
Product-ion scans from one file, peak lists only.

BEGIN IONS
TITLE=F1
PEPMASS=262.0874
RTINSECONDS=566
202.0297 4
220.0404 5
238.0509 2
244.0768 28
262.0874 100
END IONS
